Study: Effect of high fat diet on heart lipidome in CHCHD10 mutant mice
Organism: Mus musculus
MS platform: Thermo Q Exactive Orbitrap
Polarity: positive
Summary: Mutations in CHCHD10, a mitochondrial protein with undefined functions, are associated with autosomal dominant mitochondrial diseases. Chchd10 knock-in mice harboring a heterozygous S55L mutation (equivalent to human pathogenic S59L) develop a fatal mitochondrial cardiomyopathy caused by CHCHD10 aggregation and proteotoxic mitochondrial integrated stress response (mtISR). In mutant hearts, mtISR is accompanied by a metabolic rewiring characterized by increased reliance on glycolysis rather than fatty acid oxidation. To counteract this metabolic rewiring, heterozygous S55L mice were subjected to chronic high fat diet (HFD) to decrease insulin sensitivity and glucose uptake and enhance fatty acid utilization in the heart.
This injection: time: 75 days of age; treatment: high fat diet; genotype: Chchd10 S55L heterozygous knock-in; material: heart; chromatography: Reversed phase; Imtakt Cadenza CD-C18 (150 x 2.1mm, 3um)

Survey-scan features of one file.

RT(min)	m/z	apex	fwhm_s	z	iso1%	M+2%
18.99	748.5844	1.9e7	11	1	46	17
19.01	812.6154	1.8e9	11	1	52	14
19.01	718.5740	4.4e7	10	1	46	-
19.05	744.5887	1.4e8	10	1	44	-
19.05	774.6000	1.2e8	11	1	47	12
19.05	794.6052	7.0e7	10	1	54	-
19.10	745.6207	8.7e7	10	1	50	12
19.10	824.6148	7.5e7	9	1	54	16
19.10	792.6266	8.6e6	9	1	58	-
19.12	850.6300	9.8e6	9	1	58	15
19.14	766.5352	1.5e7	14	1	46	-
19.16	744.5539	1.1e9	10	1	47	12
19.16	603.5352	2.8e7	10	1	43	10
19.16	802.5738	1.1e7	9	1	45	19
19.18	520.5087	2.0e7	9	1	39	10
19.18	538.5193	1.1e7	10	1	47	-
19.20	720.5897	7.4e7	11	1	47	12
19.20	806.5685	1.4e7	10	1	43	-
19.20	782.5680	1.2e7	14	1	51	-
19.22	776.5582	9.4e8	10	1	50	14
19.22	752.5580	1.3e8	10	1	47	-
19.22	771.6372	4.8e7	10	1	41	12
19.22	582.5089	6.8e6	9	1	38	9
19.24	746.6049	1.4e8	11	1	48	12
19.24	658.5397	9.5e6	8	1	42	9
19.28	798.5395	1.4e7	13	1	49	-
19.30	684.5556	6.1e6	8	1	42	17
19.32	796.6200	6.1e7	10	1	48	14
19.32	608.5248	1.0e7	17	-	-	-
19.33	800.6153	1.4e8	10	1	50	15
19.33	610.1838	5.6e7	8	1	56	40
19.33	822.6358	2.7e7	10	1	56	12
19.33	770.6054	1.9e7	12	1	37	-
19.33	860.6127	1.3e7	10	1	59	-
19.35	838.6310	1.2e9	10	1	53	16
19.35	546.5244	1.0e7	10	1	46	10
19.35	564.5346	8.6e6	10	1	35	8
19.37	862.6305	3.5e7	10	1	54	-
19.41	794.5688	6.6e8	9	1	50	14
19.41	653.5501	8.2e6	10	1	46	13
19.43	816.5509	1.8e7	12	1	51	13
19.45	755.5746	1.6e7	16	1	25	5
19.47	770.5692	1.2e8	9	1	48	13
19.47	781.5890	6.6e6	16	1	18	-
19.49	864.6461	2.4e7	12	1	53	14
19.53	772.6210	1.8e7	10	1	54	13
19.53	820.6200	1.5e7	10	1	58	-
19.55	634.5403	3.3e7	8	1	43	12
19.55	850.6300	7.9e6	8	1	59	29
19.56	782.5684	1.6e7	9	1	48	-
19.56	774.5417	1.1e7	9	1	45	-
19.56	784.5798	7.6e6	9	1	46	-
19.56	599.5037	6.4e6	13	1	52	9
19.58	752.5588	3.9e8	9	1	50	13
19.58	663.4532	1.9e8	8	1	47	12
19.58	764.5735	1.0e8	8	1	54	14
19.58	750.5589	3.9e7	8	1	54	-
19.58	702.5429	3.3e7	9	1	43	12
19.58	680.4799	3.3e7	9	1	50	13
19.58	1187.7503	9.9e6	12	1	64	23
19.60	762.6004	6.6e8	9	1	47	12
19.60	778.5742	1.3e8	12	1	49	-
19.60	826.6290	8.5e6	13	1	51	-
19.66	788.5551	2.2e7	11	1	50	18
19.70	788.6158	4.4e9	13	1	50	14
19.74	759.6372	6.1e8	11	1	48	13
19.74	536.6126	1.7e7	12	1	35	-
19.74	781.6221	7.3e6	14	1	50	-
19.78	811.6674	1.6e8	13	1	55	15
19.78	822.6348	8.4e6	21	1	58	-
19.79	796.5838	1.7e8	9	1	52	13
19.79	758.5687	8.2e6	12	1	56	-
19.81	814.6309	7.4e8	13	1	52	15
19.81	755.5785	1.0e7	9	1	26	-
19.81	820.5833	7.3e6	9	1	62	-
19.83	780.5902	3.7e7	10	1	45	11
19.87	785.6530	2.5e8	12	1	50	13
19.87	728.5585	7.8e7	10	1	43	11
19.87	658.5402	2.7e7	9	1	49	17
19.87	515.4130	6.6e6	9	1	33	5
19.89	638.6556	3.8e7	10	1	45	10
19.91	537.5354	1.6e8	10	1	39	7
19.91	624.6401	1.3e7	10	1	44	11
19.91	684.5558	1.2e7	10	1	55	14
19.93	807.6346	9.3e6	15	1	52	15
20.03	800.5555	1.0e7	8	1	50	-
20.05	778.5743	6.4e7	10	1	50	-
20.06	720.5536	1.1e7	10	1	45	11
20.12	746.5694	1.9e8	9	1	47	12
20.14	824.6516	1.7e7	11	1	55	14
20.14	864.6471	6.6e6	11	1	54	-
20.16	831.6942	2.4e7	9	1	52	14
20.20	761.6522	1.9e7	11	1	49	12
20.20	776.6159	8.5e6	9	1	46	-
20.22	684.2028	1.2e8	8	1	66	49
20.22	840.6465	3.1e7	12	1	53	16
20.24	802.6310	5.6e7	12	1	53	14
20.24	772.5850	1.7e7	14	1	49	13
20.24	746.6049	9.1e6	9	1	43	-
20.24	639.4957	6.3e6	8	1	50	13
